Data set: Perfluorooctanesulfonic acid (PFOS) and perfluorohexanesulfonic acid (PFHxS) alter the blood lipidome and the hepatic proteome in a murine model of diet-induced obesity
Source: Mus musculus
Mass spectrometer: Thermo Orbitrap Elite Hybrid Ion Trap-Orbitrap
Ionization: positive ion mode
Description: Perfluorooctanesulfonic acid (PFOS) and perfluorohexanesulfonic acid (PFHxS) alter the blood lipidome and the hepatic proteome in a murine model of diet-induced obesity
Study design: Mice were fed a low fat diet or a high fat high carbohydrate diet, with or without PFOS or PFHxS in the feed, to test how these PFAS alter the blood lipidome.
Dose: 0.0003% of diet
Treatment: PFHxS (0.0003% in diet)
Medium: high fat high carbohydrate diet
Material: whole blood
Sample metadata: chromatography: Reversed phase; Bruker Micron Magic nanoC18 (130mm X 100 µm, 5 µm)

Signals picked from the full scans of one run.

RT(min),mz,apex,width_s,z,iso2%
48.30,896.225,5.8e3,37,-,-
48.30,980.276,5.4e3,50,-,-
48.30,916.192,5.0e3,62,-,-
48.36,774.252,9.3e3,62,-,-
48.43,852.229,2.5e4,28,1,66
48.50,1008.241,1.5e4,58,-,-
48.50,587.162,1.1e4,66,-,-
48.50,752.195,1.0e4,62,-,-
48.50,844.169,8.7e3,74,-,-
48.50,779.208,8.5e3,45,-,-
48.50,1063.230,8.1e3,65,-,-
48.50,839.212,7.6e3,70,-,-
48.50,602.178,7.4e3,70,-,-
48.50,780.207,7.4e3,28,-,-
48.50,622.114,6.2e3,28,-,-
48.50,731.138,5.8e3,41,-,-
48.50,603.174,5.4e3,28,-,-
48.50,1054.295,4.9e3,37,-,-
48.50,715.089,4.3e3,87,-,-
48.57,1062.229,7.4e3,58,-,-
48.64,981.277,5.3e3,33,-,-
48.71,1220.343,2.5e4,70,-,-
48.71,1228.299,2.4e4,66,-,-
48.71,358.071,2.2e4,29,-,-
48.71,767.171,2.0e4,83,-,-
48.71,843.169,1.6e4,83,-,-
48.71,1299.317,1.5e4,66,1,-
48.71,987.210,1.1e4,45,1,-
48.71,1098.257,9.4e3,49,-,-
48.71,860.325,9.3e3,48,1,-
48.71,1027.234,8.3e3,49,-,-
48.71,775.253,7.1e3,53,-,-
48.71,693.153,6.1e3,37,-,-
48.71,1298.359,5.8e3,66,-,-
48.71,1160.398,5.6e3,49,-,-
48.71,588.163,5.3e3,41,-,-
48.78,799.159,1.4e4,40,-,-
48.78,786.232,6.9e3,90,-,-
48.78,875.179,6.7e3,33,-,-
48.78,766.157,5.2e3,25,-,-
48.99,414.063,6.1e3,16,-,-
49.05,509.105,1.1e4,40,-,-
49.05,384.987,7.5e3,20,-,-
49.17,504.593,1.3e4,32,-,-
49.17,427.924,8.3e3,32,-,-
49.24,636.162,2.3e4,36,-,-
49.24,375.095,2.0e4,106,-,-
49.24,637.163,1.8e4,28,-,-
49.24,549.058,1.7e4,105,1,-
49.24,487.075,1.5e4,71,-,-
49.24,390.111,1.4e4,36,-,-
49.24,765.212,1.0e4,24,-,-
49.24,788.180,9.4e3,49,-,-
49.24,420.031,8.6e3,32,-,-
49.24,818.257,8.3e3,20,-,-
49.24,692.137,8.1e3,21,-,-
49.31,491.036,1.7e4,98,1,-
49.31,374.102,1.5e4,36,-,-
49.31,478.000,1.5e4,59,-,-
49.31,501.627,1.0e4,28,-,-
49.31,360.063,9.2e3,36,-,-
49.31,1230.295,9.2e3,20,-,-
49.31,633.092,8.6e3,32,-,-
49.31,517.122,7.9e3,32,-,-
49.31,354.193,6.8e3,32,-,-
49.38,375.102,6.7e3,36,-,-
49.52,404.961,1.0e4,48,-,-
49.58,509.503,1.5e4,52,-,-
49.58,488.082,9.8e3,63,-,-
49.65,787.109,2.6e4,62,-,-
49.65,581.084,1.7e4,40,-,-
49.65,793.522,1.3e4,40,-,-
49.72,697.059,2.6e4,87,1,-
49.72,949.197,2.3e4,58,-,-
49.72,640.072,2.1e4,66,1,-
49.72,656.121,2.1e4,85,-,-
49.72,442.011,1.8e4,27,-,-
49.72,582.103,1.7e4,91,-,-
49.72,789.107,1.6e4,44,-,-
49.72,623.077,1.4e4,75,-,-
49.72,1408.363,1.4e4,71,1,92
49.72,641.625,1.4e4,31,-,-
49.72,493.050,1.4e4,59,-,-
49.72,714.109,1.3e4,56,-,-
49.72,608.988,1.3e4,52,-,-
49.72,520.340,1.2e4,48,-,-
49.72,1245.273,9.4e3,20,-,-
49.78,551.503,1.8e4,87,-,-
49.78,354.347,1.4e4,55,-,-
49.78,579.534,1.1e4,44,-,-
49.78,524.134,1.0e4,55,-,-
49.85,749.496,2.3e4,58,2,-
49.85,1100.235,2.3e4,58,-,-
49.85,563.110,2.2e4,66,-,-
49.85,533.403,1.3e4,67,-,-
49.85,1119.282,1.0e4,19,-,-
50.04,452.076,2.5e4,50,-,-
50.04,1173.253,1.9e4,43,-,-
50.04,1169.275,1.8e4,51,-,-
50.04,631.188,1.7e4,27,-,-
50.11,603.139,1.9e4,102,-,-
50.11,559.131,1.6e4,83,-,-
50.17,1005.221,2.6e4,34,-,-
50.17,550.628,2.5e4,62,-,-
50.17,633.149,2.5e4,85,-,-
50.17,911.235,2.5e4,83,-,-
50.17,832.294,2.5e4,66,-,-
50.17,483.076,2.5e4,65,-,-
50.17,814.283,2.4e4,30,-,-
50.17,951.196,2.3e4,58,-,-
50.17,901.211,2.2e4,58,-,-
50.17,647.165,2.1e4,54,-,-
50.17,1057.275,2.0e4,27,-,-
50.17,788.109,2.0e4,66,-,-
50.17,465.144,1.8e4,81,-,-
50.17,861.127,1.8e4,46,-,-
50.17,771.078,1.6e4,62,-,-
50.17,463.131,1.6e4,74,-,-
50.17,1172.255,1.6e4,16,-,-
50.17,1131.294,1.5e4,42,-,-
50.23,640.090,2.6e4,90,-,-
50.23,563.165,2.4e4,54,-,-
50.23,566.569,2.4e4,83,-,-
50.23,533.414,2.3e4,79,-,-
50.23,772.012,1.9e4,42,-,-
50.42,571.167,1.7e4,63,-,-
50.42,487.076,1.6e4,35,-,-
50.42,509.098,1.3e4,42,-,-
50.49,493.386,2.3e4,102,-,-
50.49,443.104,1.4e4,54,-,-
50.62,373.104,1.6e4,39,-,-
50.67,485.360,1.3e4,31,-,-
50.73,819.255,2.1e4,62,1,-
50.73,919.159,1.4e4,56,-,-
50.87,926.246,1.4e4,44,1,85
50.87,834.291,1.0e4,28,-,-
50.87,595.433,8.0e3,52,-,-
50.94,686.182,2.6e4,79,-,-
50.94,1078.304,2.1e4,55,-,-
50.94,792.243,2.0e4,44,1,-
50.94,813.544,1.7e4,48,-,-
50.94,775.605,1.7e4,52,-,-
50.94,844.170,1.5e4,33,-,-
50.94,793.520,1.4e4,36,-,-
50.94,596.222,1.3e4,33,-,-
50.94,768.157,1.2e4,28,-,-
50.94,612.199,1.1e4,41,-,-
50.94,704.211,1.1e4,33,-,-
50.94,1225.341,9.2e3,37,-,-
50.94,604.140,7.2e3,44,-,-
51.00,917.161,2.6e4,44,1,-
51.00,740.523,2.4e4,44,-,-
51.00,929.265,2.2e4,56,-,-
51.00,674.289,2.0e4,56,-,-
51.00,772.623,1.9e4,52,-,-
51.00,803.242,1.8e4,44,1,-
51.00,816.573,1.8e4,41,-,-
51.00,800.615,1.7e4,37,-,-
51.00,744.553,1.5e4,33,-,-
51.00,703.214,1.5e4,56,-,-
51.00,839.213,1.4e4,83,-,-
51.00,796.582,1.3e4,33,-,-
51.00,688.179,1.2e4,40,-,-
51.00,603.534,1.0e4,37,-,-
51.00,689.230,1.0e4,33,-,-
51.00,855.246,1.0e4,21,-,-
51.00,749.497,9.2e3,33,-,-
51.00,798.561,8.1e3,33,-,-
51.07,834.599,2.2e4,41,1,-
51.07,836.197,1.6e4,48,-,-
51.07,813.683,1.4e4,41,1,-
51.07,812.519,1.4e4,37,-,-
51.07,577.518,1.2e4,93,-,-
51.07,800.578,1.1e4,25,-,-
51.07,832.564,1.1e4,25,-,-
51.07,785.650,8.8e3,29,-,-
51.07,774.566,8.8e3,33,-,-
51.14,832.584,2.0e4,37,1,-
51.14,738.648,1.6e4,49,1,-
51.14,766.539,1.5e4,48,-,-
51.14,768.589,1.4e4,52,-,-
51.14,718.538,1.3e4,25,-,-
51.14,731.607,1.3e4,41,-,-
51.14,814.558,1.2e4,25,-,-
51.14,830.551,1.2e4,29,-,-
51.14,858.582,1.1e4,21,-,-
51.14,746.571,1.1e4,25,-,-
51.14,752.559,1.1e4,45,-,-
51.21,566.321,2.0e4,59,-,-
51.21,570.546,1.4e4,100,-,-
51.21,748.611,1.2e4,29,-,-
51.21,590.321,8.3e3,21,-,-
51.28,546.355,9.9e3,25,-,-
51.35,542.321,2.1e4,59,1,-
51.35,496.340,1.1e4,37,-,-
51.35,485.112,4.4e3,21,-,-
51.42,516.305,6.8e3,26,-,-
51.42,381.297,6.6e3,29,-,-
51.42,401.341,5.1e3,37,-,-
51.42,636.421,4.1e3,21,-,-
